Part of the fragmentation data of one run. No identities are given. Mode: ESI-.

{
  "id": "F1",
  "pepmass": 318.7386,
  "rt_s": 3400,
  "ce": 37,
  "mz": [55.9907, 56.9647, 81.1087, 112.9962, 126.9059, 211.7506, 318.7382],
  "intensity": [5, 5, 5, 5, 13, 5, 100]
}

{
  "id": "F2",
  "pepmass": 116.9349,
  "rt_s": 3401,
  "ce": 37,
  "mz": [73.0296, 87.9171, 111.8643, 116.9352],
  "intensity": [34, 6, 6, 100]
}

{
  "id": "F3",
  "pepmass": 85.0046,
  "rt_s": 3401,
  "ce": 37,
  "mz": [63.5691, 72.3551, 74.6879, 85.0046],
  "intensity": [14, 24, 15, 100]
}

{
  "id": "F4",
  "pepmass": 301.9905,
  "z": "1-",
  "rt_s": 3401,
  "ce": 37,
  "mz": [102.0563, 126.9054],
  "intensity": [4, 100]
}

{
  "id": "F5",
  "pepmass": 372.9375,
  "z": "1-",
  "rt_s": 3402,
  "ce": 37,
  "mz": [72.5594, 126.9054],
  "intensity": [2, 100]
}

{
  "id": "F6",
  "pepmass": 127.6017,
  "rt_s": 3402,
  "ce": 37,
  "mz": [56.8974, 105.8992],
  "intensity": [96, 100]
}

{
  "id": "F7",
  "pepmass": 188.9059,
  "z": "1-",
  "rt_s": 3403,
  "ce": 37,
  "mz": [56.2122, 57.3490, 78.1056, 90.0718, 122.6367, 128.5159, 161.0153],
  "intensity": [92, 99, 91, 87, 100, 85, 94]
}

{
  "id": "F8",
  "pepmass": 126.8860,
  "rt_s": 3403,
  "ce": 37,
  "mz": [126.9052, 127.0493],
  "intensity": [100, 1]
}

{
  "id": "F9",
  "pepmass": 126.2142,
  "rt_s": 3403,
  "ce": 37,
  "mz": [51.6726, 51.8192, 58.2481, 58.7898, 92.2413],
  "intensity": [75, 84, 79, 80, 100]
}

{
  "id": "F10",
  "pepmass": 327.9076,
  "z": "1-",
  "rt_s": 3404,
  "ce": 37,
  "mz": [126.9054],
  "intensity": [100]
}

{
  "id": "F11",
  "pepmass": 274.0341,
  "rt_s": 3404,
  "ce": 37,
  "mz": [61.1849, 71.7765, 98.9494, 130.7550, 143.2346, 261.2798],
  "intensity": [9, 10, 100, 9, 9, 9]
}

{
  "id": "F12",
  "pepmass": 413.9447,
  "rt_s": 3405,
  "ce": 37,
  "mz": [72.4241, 126.9054, 135.2307, 141.3378, 371.7045],
  "intensity": [9, 100, 4, 4, 5]
}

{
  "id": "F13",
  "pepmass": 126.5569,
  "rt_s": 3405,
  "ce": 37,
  "mz": [71.0204],
  "intensity": [100]
}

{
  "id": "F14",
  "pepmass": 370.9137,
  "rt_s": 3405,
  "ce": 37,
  "mz": [50.5270, 55.9623, 57.8834, 65.8451, 84.7282, 126.9055, 243.5058, 356.2318],
  "intensity": [5, 6, 5, 6, 8, 100, 7, 6]
}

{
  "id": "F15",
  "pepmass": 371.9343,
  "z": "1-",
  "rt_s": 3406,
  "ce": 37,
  "mz": [70.8170, 126.9055],
  "intensity": [3, 100]
}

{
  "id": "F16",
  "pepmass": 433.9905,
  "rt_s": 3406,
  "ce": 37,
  "mz": [55.9393, 69.0694, 110.0919, 126.9055, 199.2182, 262.2534, 272.0888, 425.7868],
  "intensity": [4, 5, 5, 100, 6, 6, 6, 5]
}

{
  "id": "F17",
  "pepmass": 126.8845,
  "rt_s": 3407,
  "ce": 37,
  "mz": [126.9054],
  "intensity": [100]
}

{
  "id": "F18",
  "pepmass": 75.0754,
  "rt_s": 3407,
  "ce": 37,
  "mz": [72.9934],
  "intensity": [100]
}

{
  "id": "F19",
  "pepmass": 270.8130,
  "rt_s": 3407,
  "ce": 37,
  "mz": [126.9054, 270.8138],
  "intensity": [100, 3]
}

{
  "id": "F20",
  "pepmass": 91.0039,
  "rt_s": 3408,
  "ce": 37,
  "mz": [71.1384, 85.8738],
  "intensity": [100, 20]
}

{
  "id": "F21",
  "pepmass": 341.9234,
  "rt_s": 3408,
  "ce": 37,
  "mz": [68.1377, 75.8229, 99.5289, 126.9054],
  "intensity": [2, 2, 2, 100]
}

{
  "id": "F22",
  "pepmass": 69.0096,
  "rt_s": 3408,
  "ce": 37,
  "mz": [68.9958, 69.0097],
  "intensity": [63, 100]
}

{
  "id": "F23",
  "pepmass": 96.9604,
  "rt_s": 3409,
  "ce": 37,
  "mz": [72.9879, 75.9054, 79.9576, 96.9603],
  "intensity": [4, 4, 5, 100]
}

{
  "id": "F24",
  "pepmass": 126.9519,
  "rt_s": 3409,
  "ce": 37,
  "mz": [126.9054],
  "intensity": [100]
}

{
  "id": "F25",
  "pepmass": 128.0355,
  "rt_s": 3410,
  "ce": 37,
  "mz": [71.6408, 89.3909, 92.9119, 101.3320, 105.4572, 128.0357],
  "intensity": [78, 17, 16, 16, 15, 100]
}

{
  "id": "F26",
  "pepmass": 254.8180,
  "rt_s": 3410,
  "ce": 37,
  "mz": [58.0897, 76.0707, 126.9054, 254.8178],
  "intensity": [3, 3, 100, 12]
}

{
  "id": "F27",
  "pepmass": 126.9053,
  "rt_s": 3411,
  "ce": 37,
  "mz": [126.9053],
  "intensity": [100]
}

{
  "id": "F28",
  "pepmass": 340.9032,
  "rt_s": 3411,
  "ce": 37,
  "mz": [52.1849, 64.7527, 71.4832, 71.4868, 77.7540, 78.8441, 113.3144, 126.9053, 144.0981, 146.3904],
  "intensity": [7, 7, 29, 9, 8, 7, 10, 100, 7, 8]
}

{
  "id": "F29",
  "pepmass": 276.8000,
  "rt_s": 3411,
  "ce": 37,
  "mz": [52.9874, 75.0455, 79.0704, 126.9050, 209.0702, 276.7995],
  "intensity": [8, 8, 9, 100, 11, 80]
}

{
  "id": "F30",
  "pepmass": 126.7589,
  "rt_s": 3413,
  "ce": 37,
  "mz": [126.9054],
  "intensity": [100]
}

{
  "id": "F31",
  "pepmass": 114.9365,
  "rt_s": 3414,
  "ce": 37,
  "mz": [71.0140, 92.8990, 104.0187, 114.9365],
  "intensity": [2, 2, 2, 100]
}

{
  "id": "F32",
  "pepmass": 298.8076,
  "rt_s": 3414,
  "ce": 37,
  "mz": [60.4961, 63.4512, 126.9053, 146.9268, 171.5815, 287.0579],
  "intensity": [16, 19, 100, 17, 19, 19]
}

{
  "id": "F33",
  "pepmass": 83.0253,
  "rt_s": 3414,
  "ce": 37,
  "mz": [56.9667, 71.2530, 83.0253],
  "intensity": [3, 12, 100]
}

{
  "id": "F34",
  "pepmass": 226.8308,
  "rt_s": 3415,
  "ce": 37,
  "mz": [51.6914, 62.1217, 71.0487, 99.9261, 120.2656, 226.8314],
  "intensity": [2, 2, 9, 68, 2, 100]
}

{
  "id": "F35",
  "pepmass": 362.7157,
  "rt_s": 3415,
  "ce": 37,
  "mz": [126.9052, 286.8051, 316.2717, 362.7170],
  "intensity": [54, 6, 6, 100]
}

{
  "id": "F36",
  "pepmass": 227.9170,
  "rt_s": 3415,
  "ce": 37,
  "mz": [78.1003, 100.9262, 126.9053],
  "intensity": [44, 100, 86]
}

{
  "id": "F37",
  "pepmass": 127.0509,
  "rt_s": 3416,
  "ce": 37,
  "mz": [126.9054, 127.0485],
  "intensity": [100, 1]
}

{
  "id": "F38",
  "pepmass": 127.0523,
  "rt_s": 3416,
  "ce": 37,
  "mz": [126.9054, 127.0516],
  "intensity": [100, 1]
}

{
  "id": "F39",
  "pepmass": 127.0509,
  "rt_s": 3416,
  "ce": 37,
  "mz": [126.9054, 127.0518],
  "intensity": [100, 1]
}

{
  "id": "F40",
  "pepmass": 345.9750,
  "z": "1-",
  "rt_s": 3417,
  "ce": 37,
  "mz": [53.5886, 65.7465, 100.9464, 311.6220, 343.4237],
  "intensity": [7, 8, 100, 7, 8]
}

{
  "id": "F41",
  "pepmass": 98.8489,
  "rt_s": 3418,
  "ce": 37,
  "mz": [82.9545],
  "intensity": [100]
}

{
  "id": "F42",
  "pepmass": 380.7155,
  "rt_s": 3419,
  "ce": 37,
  "mz": [126.9054, 380.7158],
  "intensity": [100, 11]
}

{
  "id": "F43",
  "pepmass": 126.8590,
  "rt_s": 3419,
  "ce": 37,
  "mz": [126.9054, 127.0494],
  "intensity": [100, 1]
}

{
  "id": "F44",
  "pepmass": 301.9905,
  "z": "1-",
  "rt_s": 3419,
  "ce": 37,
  "mz": [62.2466, 92.3765, 117.2404, 123.6962, 126.9055, 157.2216, 253.3991, 278.6689],
  "intensity": [4, 4, 4, 4, 100, 4, 4, 5]
}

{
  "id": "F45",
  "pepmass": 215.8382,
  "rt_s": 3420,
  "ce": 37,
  "mz": [82.0614, 126.9054, 138.9167, 215.8384],
  "intensity": [2, 58, 2, 100]
}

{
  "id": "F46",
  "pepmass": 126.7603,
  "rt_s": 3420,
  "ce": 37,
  "mz": [126.9054, 127.0496],
  "intensity": [100, 1]
}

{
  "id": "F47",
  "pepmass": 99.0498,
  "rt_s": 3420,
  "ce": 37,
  "mz": [82.9544, 99.0514],
  "intensity": [100, 17]
}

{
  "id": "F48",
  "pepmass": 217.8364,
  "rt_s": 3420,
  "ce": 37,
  "mz": [55.7315, 76.1281, 90.6972, 126.9054, 163.5368, 182.6431, 217.8362],
  "intensity": [4, 5, 4, 50, 3, 4, 100]
}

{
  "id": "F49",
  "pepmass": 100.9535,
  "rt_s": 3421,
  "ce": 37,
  "mz": [84.9513],
  "intensity": [100]
}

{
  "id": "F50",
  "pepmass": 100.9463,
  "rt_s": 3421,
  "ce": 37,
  "mz": [84.9516, 100.9464],
  "intensity": [4, 100]
}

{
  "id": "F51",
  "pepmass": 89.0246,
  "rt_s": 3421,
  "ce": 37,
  "mz": [58.5187, 65.4215, 71.8558, 79.5096, 89.0249],
  "intensity": [25, 23, 53, 28, 100]
}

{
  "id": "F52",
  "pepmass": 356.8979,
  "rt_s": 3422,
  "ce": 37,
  "mz": [126.9056],
  "intensity": [100]
}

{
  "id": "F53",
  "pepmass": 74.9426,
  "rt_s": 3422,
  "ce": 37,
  "mz": [72.9933, 74.9419],
  "intensity": [100, 19]
}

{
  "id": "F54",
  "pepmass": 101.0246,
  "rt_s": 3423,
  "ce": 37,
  "mz": [84.9514],
  "intensity": [100]
}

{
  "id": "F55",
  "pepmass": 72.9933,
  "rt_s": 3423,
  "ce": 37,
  "mz": [72.0359, 72.8379, 72.9934],
  "intensity": [22, 36, 100]
}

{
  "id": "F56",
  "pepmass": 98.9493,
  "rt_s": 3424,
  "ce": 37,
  "mz": [82.9544, 98.9493],
  "intensity": [5, 100]
}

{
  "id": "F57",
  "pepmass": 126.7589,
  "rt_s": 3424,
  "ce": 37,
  "mz": [126.9054, 127.0518],
  "intensity": [100, 1]
}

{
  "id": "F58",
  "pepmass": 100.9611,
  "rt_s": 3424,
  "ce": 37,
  "mz": [84.9514],
  "intensity": [100]
}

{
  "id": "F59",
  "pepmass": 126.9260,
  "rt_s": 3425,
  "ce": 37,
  "mz": [126.9053],
  "intensity": [100]
}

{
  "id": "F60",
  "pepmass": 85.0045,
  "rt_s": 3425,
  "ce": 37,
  "mz": [72.6167, 74.9296, 85.0045],
  "intensity": [22, 19, 100]
}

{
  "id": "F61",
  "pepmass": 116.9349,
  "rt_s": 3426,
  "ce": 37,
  "mz": [53.0243, 73.0296, 116.9348],
  "intensity": [5, 37, 100]
}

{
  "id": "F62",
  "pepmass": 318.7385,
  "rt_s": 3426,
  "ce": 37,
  "mz": [60.8764, 65.1387, 66.8462, 115.8913, 126.9055, 318.7380],
  "intensity": [5, 4, 4, 5, 11, 100]
}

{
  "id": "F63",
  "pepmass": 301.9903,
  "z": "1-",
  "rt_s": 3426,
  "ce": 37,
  "mz": [102.0562, 126.9054],
  "intensity": [3, 100]
}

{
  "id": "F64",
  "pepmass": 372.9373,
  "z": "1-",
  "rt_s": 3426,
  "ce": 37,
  "mz": [126.9055],
  "intensity": [100]
}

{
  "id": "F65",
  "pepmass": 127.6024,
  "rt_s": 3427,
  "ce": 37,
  "mz": [52.9037, 84.9278],
  "intensity": [99, 100]
}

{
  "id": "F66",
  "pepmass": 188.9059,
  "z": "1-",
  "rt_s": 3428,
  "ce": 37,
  "mz": [58.8659, 72.4145, 78.2623, 92.5974, 99.0102, 118.7121, 126.9053, 179.4047],
  "intensity": [54, 100, 43, 45, 50, 48, 91, 60]
}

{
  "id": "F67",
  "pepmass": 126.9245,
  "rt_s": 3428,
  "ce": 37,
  "mz": [126.9054, 127.0498],
  "intensity": [100, 1]
}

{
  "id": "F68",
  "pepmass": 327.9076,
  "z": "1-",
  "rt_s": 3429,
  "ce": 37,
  "mz": [126.9053],
  "intensity": [100]
}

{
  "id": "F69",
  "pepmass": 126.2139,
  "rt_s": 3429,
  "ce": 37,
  "mz": [64.9920, 66.6097, 70.8665, 97.3826, 106.7384, 126.2110],
  "intensity": [14, 14, 100, 25, 15, 16]
}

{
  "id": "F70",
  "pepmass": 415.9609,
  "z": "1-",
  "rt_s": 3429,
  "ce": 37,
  "mz": [51.5910, 73.9670, 80.4404, 93.2776, 114.8866, 126.9053, 193.5021],
  "intensity": [2, 2, 2, 3, 2, 100, 2]
}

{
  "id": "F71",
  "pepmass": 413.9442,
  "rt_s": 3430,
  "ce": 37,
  "mz": [61.3016, 62.1568, 70.3163, 72.4350, 74.9906, 126.9054, 150.6178, 220.6589, 243.3993, 270.9719],
  "intensity": [3, 3, 4, 6, 4, 100, 4, 4, 4, 3]
}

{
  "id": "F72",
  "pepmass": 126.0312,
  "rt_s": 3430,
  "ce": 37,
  "mz": [50.0098, 57.1552, 72.2897, 103.4019, 111.3879],
  "intensity": [45, 45, 100, 50, 47]
}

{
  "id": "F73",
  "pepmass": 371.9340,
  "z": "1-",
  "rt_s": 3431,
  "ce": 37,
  "mz": [126.9053],
  "intensity": [100]
}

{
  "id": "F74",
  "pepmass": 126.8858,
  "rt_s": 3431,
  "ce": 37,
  "mz": [126.9053, 127.0493],
  "intensity": [100, 1]
}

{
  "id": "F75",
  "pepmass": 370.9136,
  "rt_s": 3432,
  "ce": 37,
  "mz": [60.6035, 68.7235, 70.5192, 70.5234, 86.7164, 97.3811, 108.6993, 126.9053, 130.5449, 136.0258],
  "intensity": [6, 6, 63, 18, 6, 6, 7, 100, 7, 7]
}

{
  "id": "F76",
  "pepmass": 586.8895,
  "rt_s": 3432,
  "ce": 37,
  "mz": [54.0422, 70.0356, 82.0380, 114.1510, 126.9054, 275.1911, 319.3548, 319.7446, 380.1665],
  "intensity": [11, 9, 9, 10, 100, 10, 10, 10, 15]
}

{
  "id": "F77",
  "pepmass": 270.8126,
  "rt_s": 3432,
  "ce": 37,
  "mz": [70.8278, 126.9054, 270.8130],
  "intensity": [5, 100, 3]
}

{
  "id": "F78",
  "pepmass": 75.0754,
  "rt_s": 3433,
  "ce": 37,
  "mz": [72.9933],
  "intensity": [100]
}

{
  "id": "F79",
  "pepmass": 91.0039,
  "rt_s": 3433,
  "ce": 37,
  "mz": [58.1085, 69.0974, 71.1377, 75.8100, 77.7355],
  "intensity": [15, 15, 100, 17, 15]
}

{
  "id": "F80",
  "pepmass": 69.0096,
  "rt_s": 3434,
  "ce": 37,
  "mz": [50.6791, 51.6627, 52.1260, 54.4669, 56.5606, 60.5133, 64.2719, 65.7733, 65.9119, 69.0096],
  "intensity": [40, 39, 39, 39, 37, 38, 37, 37, 39, 100]
}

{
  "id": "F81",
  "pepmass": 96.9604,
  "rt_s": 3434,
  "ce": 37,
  "mz": [72.4112, 72.4147, 79.9576, 96.9603],
  "intensity": [3, 6, 5, 100]
}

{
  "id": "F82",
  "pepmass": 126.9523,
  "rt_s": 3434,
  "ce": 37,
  "mz": [126.9055, 127.0518],
  "intensity": [100, 1]
}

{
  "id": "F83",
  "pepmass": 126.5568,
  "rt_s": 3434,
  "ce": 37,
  "mz": [126.9054, 127.0514],
  "intensity": [100, 1]
}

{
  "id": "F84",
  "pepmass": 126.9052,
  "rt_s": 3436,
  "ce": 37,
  "mz": [126.9054],
  "intensity": [100]
}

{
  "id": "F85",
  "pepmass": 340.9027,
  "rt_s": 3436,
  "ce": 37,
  "mz": [126.9052, 190.1824, 219.7930, 224.1330, 325.0761, 336.4124],
  "intensity": [100, 7, 8, 7, 7, 7]
}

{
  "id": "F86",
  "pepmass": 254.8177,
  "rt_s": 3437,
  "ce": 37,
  "mz": [126.9055, 139.9319, 240.2275, 254.8172],
  "intensity": [100, 2, 3, 5]
}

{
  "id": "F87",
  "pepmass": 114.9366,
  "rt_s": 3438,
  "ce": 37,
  "mz": [67.4299, 71.3492, 71.3528, 81.9020, 83.8011, 84.2078, 86.5897, 97.3905, 101.1904, 114.9366],
  "intensity": [2, 11, 3, 2, 2, 2, 3, 3, 2, 100]
}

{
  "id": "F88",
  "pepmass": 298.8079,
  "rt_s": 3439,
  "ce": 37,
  "mz": [54.6721, 72.4167, 85.4497, 94.8312, 99.8600, 109.3181, 126.9057, 241.6730],
  "intensity": [15, 21, 17, 16, 16, 16, 100, 16]
}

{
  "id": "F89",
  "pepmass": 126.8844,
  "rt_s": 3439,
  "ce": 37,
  "mz": [126.9054],
  "intensity": [100]
}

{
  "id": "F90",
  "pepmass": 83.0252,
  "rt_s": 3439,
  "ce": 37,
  "mz": [71.2520, 71.2560, 83.0253],
  "intensity": [7, 12, 100]
}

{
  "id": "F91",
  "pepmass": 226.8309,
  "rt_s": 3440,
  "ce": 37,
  "mz": [61.1413, 71.0512, 74.6526, 99.9260, 114.5707, 130.6671, 226.8309],
  "intensity": [2, 18, 2, 80, 2, 3, 100]
}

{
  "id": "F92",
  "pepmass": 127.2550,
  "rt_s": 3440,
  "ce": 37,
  "mz": [126.7562, 126.9054, 127.0495],
  "intensity": [1, 100, 1]
}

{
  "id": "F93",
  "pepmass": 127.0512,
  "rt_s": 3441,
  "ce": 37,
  "mz": [126.9054, 127.0494],
  "intensity": [100, 1]
}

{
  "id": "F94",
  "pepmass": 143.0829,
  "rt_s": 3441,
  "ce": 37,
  "mz": [52.7343, 55.3813, 66.6630, 72.4144, 81.8496],
  "intensity": [40, 38, 44, 100, 40]
}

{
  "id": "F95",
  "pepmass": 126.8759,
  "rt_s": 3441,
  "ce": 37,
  "mz": [126.9054, 127.0477],
  "intensity": [100, 1]
}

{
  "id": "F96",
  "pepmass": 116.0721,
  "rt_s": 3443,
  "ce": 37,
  "mz": [50.7851, 54.7084, 55.2423, 67.8217, 74.0250, 83.5352, 100.7420],
  "intensity": [75, 73, 100, 81, 80, 96, 96]
}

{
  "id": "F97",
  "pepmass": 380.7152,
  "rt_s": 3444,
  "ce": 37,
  "mz": [126.9053, 380.7157],
  "intensity": [100, 12]
}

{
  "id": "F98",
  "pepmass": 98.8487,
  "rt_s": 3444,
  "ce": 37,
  "mz": [82.9544],
  "intensity": [100]
}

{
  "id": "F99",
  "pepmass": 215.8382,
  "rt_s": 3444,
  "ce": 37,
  "mz": [56.2709, 63.7541, 72.4145, 72.4181, 126.9054, 157.5192, 215.8382],
  "intensity": [2, 2, 2, 3, 55, 2, 100]
}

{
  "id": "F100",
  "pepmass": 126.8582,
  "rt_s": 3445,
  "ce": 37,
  "mz": [126.9053, 127.0497],
  "intensity": [100, 1]
}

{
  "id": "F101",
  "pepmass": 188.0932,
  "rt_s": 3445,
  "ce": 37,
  "mz": [62.6030, 71.7605, 72.0457, 72.5412, 83.4911, 115.3877, 180.8772, 188.0937],
  "intensity": [14, 14, 100, 13, 16, 16, 15, 24]
}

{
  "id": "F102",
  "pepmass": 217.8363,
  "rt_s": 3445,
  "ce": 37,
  "mz": [57.0777, 73.0234, 123.0605, 126.9053, 217.8365],
  "intensity": [5, 6, 4, 60, 100]
}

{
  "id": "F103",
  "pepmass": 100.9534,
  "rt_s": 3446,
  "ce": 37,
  "mz": [84.9515],
  "intensity": [100]
}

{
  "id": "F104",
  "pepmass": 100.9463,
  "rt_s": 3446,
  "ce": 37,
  "mz": [84.9514, 100.9464],
  "intensity": [4, 100]
}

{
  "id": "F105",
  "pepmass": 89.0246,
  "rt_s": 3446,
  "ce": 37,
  "mz": [54.1414, 56.7261, 65.8679, 71.8557, 89.0248],
  "intensity": [35, 37, 39, 85, 100]
}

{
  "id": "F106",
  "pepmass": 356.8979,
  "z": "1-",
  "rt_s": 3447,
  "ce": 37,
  "mz": [126.9054],
  "intensity": [100]
}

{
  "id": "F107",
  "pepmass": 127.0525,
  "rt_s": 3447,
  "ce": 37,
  "mz": [126.9053],
  "intensity": [100]
}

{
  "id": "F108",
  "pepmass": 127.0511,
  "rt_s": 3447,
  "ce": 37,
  "mz": [126.9054, 127.0492],
  "intensity": [100, 1]
}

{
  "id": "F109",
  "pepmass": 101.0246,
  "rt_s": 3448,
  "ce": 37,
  "mz": [84.9515],
  "intensity": [100]
}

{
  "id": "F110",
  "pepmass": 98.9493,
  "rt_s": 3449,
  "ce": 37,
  "mz": [82.9543, 98.9493],
  "intensity": [4, 100]
}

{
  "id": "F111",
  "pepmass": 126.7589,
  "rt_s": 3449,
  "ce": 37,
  "mz": [126.9054, 127.0493],
  "intensity": [100, 1]
}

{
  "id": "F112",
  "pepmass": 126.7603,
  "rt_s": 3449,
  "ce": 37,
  "mz": [126.9053, 127.0495],
  "intensity": [100, 1]
}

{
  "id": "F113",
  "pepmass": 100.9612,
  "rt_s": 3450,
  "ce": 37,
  "mz": [84.9515],
  "intensity": [100]
}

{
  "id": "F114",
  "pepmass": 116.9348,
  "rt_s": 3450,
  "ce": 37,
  "mz": [52.9458, 73.0298, 116.9352],
  "intensity": [5, 26, 100]
}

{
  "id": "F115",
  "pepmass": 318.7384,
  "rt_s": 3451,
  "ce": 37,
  "mz": [52.9194, 70.0878, 121.0105, 126.9055, 268.0424, 297.1565, 318.7385],
  "intensity": [5, 5, 7, 25, 5, 5, 100]
}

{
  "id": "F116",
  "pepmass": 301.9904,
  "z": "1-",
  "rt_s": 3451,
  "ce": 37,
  "mz": [102.0564, 126.9054],
  "intensity": [4, 100]
}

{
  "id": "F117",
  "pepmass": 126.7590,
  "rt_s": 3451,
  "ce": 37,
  "mz": [126.9054, 127.0496],
  "intensity": [100, 1]
}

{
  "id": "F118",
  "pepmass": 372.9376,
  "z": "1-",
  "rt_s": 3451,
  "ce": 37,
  "mz": [126.9054],
  "intensity": [100]
}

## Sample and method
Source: Mus musculus
Instrument: Thermo Q Exactive Plus Orbitrap
Preparation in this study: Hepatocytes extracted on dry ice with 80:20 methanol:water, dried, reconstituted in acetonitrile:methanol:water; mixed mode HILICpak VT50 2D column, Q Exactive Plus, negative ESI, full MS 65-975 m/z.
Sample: time: 60 min after glutamine; treatment: 5 mM glutamine resupply after glutamine-free medium; genotype: wild type; material: primary hepatocytes; chromatography: Other; HILICpak VT50 2D column (150 mm x 2.0 mm, 5 µm particle size, Shodex, Japan)
Project: GLS2KO vs WT mouse hepatocytes
Repository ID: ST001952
